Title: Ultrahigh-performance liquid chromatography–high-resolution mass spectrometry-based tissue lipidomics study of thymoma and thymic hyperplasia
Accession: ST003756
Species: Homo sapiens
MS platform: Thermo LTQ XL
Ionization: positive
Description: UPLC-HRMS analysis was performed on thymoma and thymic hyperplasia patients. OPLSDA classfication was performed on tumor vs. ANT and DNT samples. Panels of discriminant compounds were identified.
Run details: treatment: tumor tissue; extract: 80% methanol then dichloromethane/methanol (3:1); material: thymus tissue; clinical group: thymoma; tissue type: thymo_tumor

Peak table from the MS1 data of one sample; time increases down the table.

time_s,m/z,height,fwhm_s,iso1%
53,400.377,4.5e4,4,-
53,558.293,3.3e4,7,-
53,548.296,2.2e4,8,33
53,502.198,1.9e4,6,-
53,502.423,1.3e4,5,-
53,114.512,1.1e4,4,-
53,596.367,1.1e4,4,-
54,508.337,3.6e4,5,-
54,198.712,3.0e4,13,-
54,503.273,2.7e4,7,-
54,644.490,2.4e4,4,38
54,688.516,2.3e4,4,-
54,584.308,2.2e4,4,-
54,732.542,1.5e4,5,-
54,617.980,1.3e4,8,-
54,132.078,1.1e4,5,-
54,665.422,1.0e4,4,-
54,955.574,8.1e3,10,-
55,463.129,5.1e4,4,-
55,554.321,4.3e4,4,-
55,600.465,3.5e4,4,-
55,273.493,2.7e4,9,-
55,286.310,2.1e4,4,-
55,1051.598,1.9e4,4,-
55,566.261,1.8e4,9,-
55,621.394,1.3e4,4,-
55,466.291,1.0e4,4,-
56,556.439,4.6e4,4,22
56,1049.649,4.2e4,6,46
56,674.460,1.9e4,4,-
56,478.317,1.6e4,6,-
56,577.368,1.3e4,4,-
56,312.325,7.6e3,8,-
57,1057.620,7.8e4,4,55
57,512.414,5.6e4,5,23
57,1007.606,4.7e4,7,60
57,444.366,4.1e4,5,32
57,522.313,2.4e4,7,-
57,198.707,2.0e4,7,-
57,504.338,1.9e4,9,-
57,1067.701,1.6e4,5,56
57,561.312,1.5e4,5,-
57,506.357,1.4e4,4,-
57,1015.667,1.2e4,5,-
57,497.304,1.2e4,4,-
57,352.319,8.0e3,6,-
58,452.372,4.7e4,6,34
58,468.388,4.3e4,6,-
58,523.345,3.2e4,5,-
58,523.371,2.9e4,6,-
58,124.086,2.6e4,6,-
58,552.304,2.5e4,4,-
58,568.277,2.0e4,5,32
58,489.317,1.4e4,4,-
58,132.582,1.4e4,5,-
58,278.247,1.3e4,10,-
58,184.069,1.0e4,5,-
58,124.337,8.1e3,5,-
58,311.305,8.1e3,6,-
58,497.354,4.6e4,5,-
58,983.605,4.4e4,6,65
58,196.827,3.3e4,4,-
58,1043.701,2.9e4,5,77
58,470.382,2.2e4,7,-
58,130.590,1.5e4,7,-
58,600.284,1.5e4,4,-
58,480.357,1.3e4,6,-
58,519.324,7.9e3,6,-
58,566.300,7.6e3,5,-
59,560.309,5.0e4,7,-
59,496.376,3.9e4,7,-
59,496.298,3.0e4,7,-
59,598.383,2.5e4,6,-
59,462.295,1.9e4,5,-
59,339.286,1.6e4,6,-
59,570.454,1.3e4,6,-
59,339.249,7.7e3,5,-
59,314.268,7.4e3,6,-
60,534.448,6.7e4,5,26
60,933.590,3.3e4,5,56
60,424.361,2.9e4,7,-
60,380.335,2.9e4,6,-
60,120.078,2.1e4,7,-
60,339.289,1.8e4,6,-
60,526.428,1.8e4,5,-
60,478.389,1.2e4,7,-
60,505.342,1.0e4,6,-
61,196.830,3.2e4,4,-
61,550.269,2.9e4,6,-
61,1035.637,1.3e4,6,70
61,409.340,1.3e4,5,-
61,414.356,8.1e3,7,-
61,254.247,8.0e3,5,-
61,957.592,7.2e3,6,-
62,326.377,8.5e4,4,15
62,336.310,4.1e4,5,-
62,533.428,3.1e4,4,22
62,518.262,3.1e4,6,15
62,384.346,2.5e4,12,-
62,369.310,1.8e4,5,-
62,482.402,1.7e4,5,-
62,504.402,9.7e3,6,-
62,512.369,8.9e3,4,-
63,402.393,6.2e4,5,26
63,480.337,3.6e4,8,23
63,438.377,3.0e4,5,-
63,360.346,1.6e4,4,-
63,985.621,1.6e4,6,65
63,292.284,1.5e4,4,-
63,312.361,1.1e4,5,-
63,650.436,1.1e4,7,-
63,328.320,8.7e3,6,-
63,126.102,8.5e3,6,-
63,423.319,7.5e3,5,-
64,574.384,3.8e4,7,31
64,394.351,2.0e4,6,-
64,1080.630,8.4e3,4,-
64,760.573,7.8e3,5,-
65,601.333,6.1e4,6,20
65,618.359,5.7e4,6,20
65,583.321,2.9e4,6,25
65,536.368,1.1e4,8,29
65,716.548,1.0e4,7,-
65,537.147,8.2e3,4,-
65,318.218,7.7e3,5,-
65,733.513,7.3e3,7,64
66,314.341,4.4e4,5,13
66,582.204,4.0e4,5,26
66,350.325,2.0e4,5,-
66,672.523,1.4e4,6,38
66,415.209,1.0e4,16,-
66,518.366,8.1e3,4,-
67,600.399,2.1e4,8,37
67,325.320,1.4e4,8,-
67,388.392,8.9e3,6,-
68,464.312,6.4e4,6,17
68,628.496,1.3e4,7,39
68,440.311,1.2e4,6,-
68,354.336,1.2e4,8,-
68,399.393,9.0e3,6,-
69,162.112,3.8e4,10,-
69,584.470,2.0e4,6,28
69,429.403,1.6e4,11,22
69,667.475,1.1e4,5,75
69,645.463,9.6e3,5,-
69,270.315,9.3e3,8,-
69,182.103,8.0e3,7,-
70,177.033,8.7e4,21,-
70,115.122,4.2e4,11,-
70,436.340,2.8e4,9,24
70,354.310,2.7e4,6,14
70,116.143,1.9e4,10,-
70,130.158,1.5e4,12,-
70,466.327,1.0e4,6,-
70,374.361,8.0e3,13,-
70,184.180,7.8e3,12,-
71,145.169,4.2e4,9,-
71,540.444,2.5e4,5,23
71,623.449,1.3e4,5,57
71,601.436,8.9e3,4,91
71,579.424,7.5e3,5,-
72,431.383,4.5e4,5,19
72,496.418,2.1e4,7,28
72,511.518,2.0e4,4,-
72,422.346,1.1e4,8,-
73,275.277,8.2e4,16,-
73,273.289,7.2e3,6,-
74,228.195,7.8e4,6,5
74,506.418,1.9e4,6,30
74,318.299,1.8e4,18,-
74,562.324,1.6e4,8,28
74,230.247,1.2e4,7,-
74,561.533,1.0e4,9,50
74,131.094,7.6e3,7,-
75,1047.732,8.4e4,5,56
75,1025.652,4.3e4,6,48
75,448.183,2.0e4,5,-
75,452.393,1.6e4,10,29
75,371.100,1.3e4,5,-
75,1003.667,1.1e4,7,60
75,425.372,7.3e3,8,-
75,938.572,7.2e3,4,-
76,585.530,5.8e4,8,34
76,458.304,1.7e4,11,22
76,1031.699,1.3e4,6,52
76,623.526,8.6e3,6,-
77,320.234,5.3e4,8,13
77,1005.684,3.7e4,5,48
77,408.366,1.2e4,11,-
78,453.165,1.6e4,11,-
78,1009.620,9.4e3,9,66
78,963.638,3.8e4,5,49
78,408.307,3.4e4,6,15
78,983.605,3.3e4,6,48
78,534.352,2.4e4,9,24
78,625.530,2.3e4,6,40
78,105.041,2.0e4,8,-
78,424.280,1.7e4,6,27
78,682.516,1.6e4,6,49
78,196.833,1.4e4,9,-
78,634.535,1.1e4,5,39
78,989.653,1.0e4,6,57
78,1007.605,9.5e3,5,39
78,146.164,8.5e3,4,-
79,244.190,5.4e4,12,11
79,707.500,3.2e4,6,46
79,691.525,2.4e4,6,32
79,353.265,2.1e4,5,-
79,917.781,2.1e4,7,82
79,685.515,1.1e4,5,-
79,437.191,8.4e3,11,-
79,576.399,8.3e3,8,-
79,1198.021,7.4e3,5,72
80,348.309,1.7e4,6,-
80,401.246,1.7e4,8,17
80,364.341,1.2e4,7,28
80,340.393,9.9e3,7,-
81,302.305,2.8e4,24,-
81,461.303,9.6e3,8,-
82,327.336,2.2e4,19,-
82,296.294,1.3e4,9,-
84,813.568,8.9e3,6,86
85,429.403,1.7e4,22,-
87,656.223,4.7e4,5,43
87,162.112,2.0e4,16,-
87,396.291,7.7e3,8,-
88,558.434,3.8e4,6,23
89,426.465,3.4e4,7,15
89,769.543,1.2e4,8,73
89,791.556,7.6e3,6,106
90,747.530,1.8e4,7,67
92,725.517,1.5e4,8,108
93,113.107,8.9e4,15,-
93,115.122,6.9e4,14,-
93,111.091,6.2e4,32,-
94,174.160,7.3e4,60,-
94,145.169,5.9e4,59,-
94,436.341,5.0e4,20,-
95,104.106,8.5e4,10,-
95,703.505,2.6e4,7,61
95,468.342,1.4e4,7,22
97,111.091,6.6e4,7,-
97,681.492,2.7e4,7,72
97,358.276,1.4e4,9,17
98,115.122,6.9e4,16,-
98,508.434,4.5e4,8,19
99,659.479,3.1e4,7,66
100,324.216,2.2e4,16,-
101,637.466,3.3e4,7,60
102,118.086,7.6e4,11,-
103,615.453,2.5e4,7,60
105,113.107,8.9e4,10,6
105,447.324,1.4e4,8,22
105,387.267,7.6e3,7,-
107,301.321,2.0e4,7,13
107,536.369,1.8e4,6,20
107,591.580,8.0e3,9,36
108,327.336,8.4e4,7,15
108,132.101,7.5e4,9,-
108,578.415,1.7e4,8,26
108,332.291,1.4e4,7,-
108,283.274,9.5e3,7,-
109,355.367,3.0e4,13,14
109,552.399,1.1e4,9,-
109,473.340,9.2e3,9,22
109,413.282,7.7e3,8,-
110,571.426,1.4e4,9,63
111,186.043,1.9e4,138,-
111,522.201,1.2e4,7,19
113,111.091,6.7e4,14,-
114,113.107,8.5e4,14,-
114,115.122,7.5e4,17,-
114,549.413,1.4e4,8,69
116,132.101,7.7e4,8,-
116,527.400,1.3e4,7,67
117,118.085,6.9e4,8,-
118,490.423,6.6e4,8,20
119,376.340,2.3e4,8,14
121,429.278,6.1e4,9,16
121,741.580,5.2e4,6,33
121,742.634,3.3e4,7,43
121,563.256,1.2e4,9,28
121,505.387,1.1e4,7,35
121,747.588,1.0e4,6,38
121,763.560,8.0e3,7,41
121,475.282,7.3e3,9,23
122,489.335,3.3e4,9,21
122,769.668,1.8e4,9,-
122,398.307,8.5e3,7,-
123,104.070,2.3e4,228,-
125,300.271,3.5e4,7,10
127,118.085,7.6e4,10,-
127,172.133,9.3e3,70,-
129,904.688,9.4e3,8,51
130,174.160,7.9e4,23,-
130,132.101,7.4e4,24,-
130,115.122,7.3e4,12,-
130,130.158,2.2e4,244,-
131,326.286,1.2e4,7,15
133,860.663,8.5e3,8,42
136,934.639,7.2e4,8,55
136,106.965,1.1e4,8,-
137,111.091,6.9e4,6,-
137,538.143,5.0e4,8,20
138,566.174,1.4e4,8,26
138,816.637,8.1e3,8,45
141,115.122,7.6e4,7,-
141,504.357,1.3e4,8,31
144,730.242,1.8e4,9,58
144,772.611,7.2e3,9,46
145,111.091,7.1e4,9,-
145,702.211,2.9e4,9,52
147,510.449,3.1e4,9,25
149,115.122,7.3e4,7,-
149,167.012,2.3e4,146,-
150,174.160,7.7e4,6,-
150,145.169,5.6e4,24,-
150,484.434,3.1e4,8,20
150,125.107,2.4e4,243,-
150,184.073,1.3e4,118,-
150,728.584,7.2e3,9,41
152,118.085,7.8e4,12,-
152,144.101,1.1e4,194,-
152,670.464,8.0e3,11,54
154,684.558,8.0e3,10,35
157,265.007,1.5e4,147,-
159,103.122,9.0e3,185,-
161,174.160,7.6e4,8,-
161,132.101,6.7e4,11,-
162,111.091,7.0e4,8,-
162,640.532,8.6e3,8,28
163,516.424,7.8e4,8,21
163,240.268,6.6e4,10,12
163,241.252,3.5e4,10,6
163,283.299,3.3e4,8,15
164,488.392,1.0e4,12,23
165,118.085,8.2e4,10,-
166,132.101,6.3e4,4,-
166,266.284,1.5e4,14,-
168,309.314,8.1e3,13,-
169,134.986,1.0e4,66,-
174,113.107,9.0e4,7,-
174,475.355,1.4e4,11,22
175,675.674,6.2e4,6,32
175,649.658,2.8e4,6,29
175,312.325,2.0e4,7,15
175,355.367,8.1e3,8,25
176,111.091,6.9e4,5,-
176,304.299,8.0e3,19,18
177,383.398,3.6e4,9,15
177,552.480,7.6e3,7,22
181,132.101,7.8e4,8,-
185,115.122,8.2e4,5,-
185,174.160,7.9e4,27,-
185,111.091,7.8e4,12,-
185,145.169,5.8e4,14,-
185,110.059,1.4e4,241,-
191,642.434,4.4e4,10,27
191,157.133,1.5e4,181,-
193,116.106,2.2e4,208,-
195,115.122,8.3e4,7,4
195,118.086,7.9e4,6,-
195,132.101,7.0e4,6,-
195,121.122,4.4e4,23,-
195,139.122,3.6e4,241,-
195,116.143,3.2e4,103,-
196,174.160,7.9e4,14,-
196,130.086,1.6e4,244,-
196,698.496,1.3e4,12,40
197,111.091,6.5e4,7,-
200,141.138,1.4e4,147,-
201,145.169,5.7e4,30,-
201,117.138,3.2e4,242,-
202,100.111,2.2e4,245,-
203,516.423,2.0e4,11,26
203,182.165,1.0e4,174,-
204,328.302,1.6e4,10,16
208,195.122,1.6e4,222,-
208,185.164,9.6e3,176,-
209,118.086,8.1e4,25,-
209,111.091,7.4e4,8,-
209,143.154,1.8e4,164,-
211,126.054,8.0e3,151,-
212,115.122,7.6e4,12,-
212,121.122,4.7e4,22,-
212,570.440,9.2e3,16,35
215,111.091,6.9e4,10,-
215,536.501,1.1e4,30,-
217,159.149,7.7e3,134,-
218,184.169,9.0e3,175,-
220,640.192,8.7e3,13,39
221,612.161,4.6e4,12,28
221,673.525,2.1e4,11,31
223,171.149,4.0e4,248,-
224,592.467,1.1e4,14,34
224,556.527,1.0e4,11,29
225,118.086,7.1e4,7,-
228,174.160,7.9e4,6,-
231,115.122,7.4e4,13,-
231,111.091,6.9e4,10,-
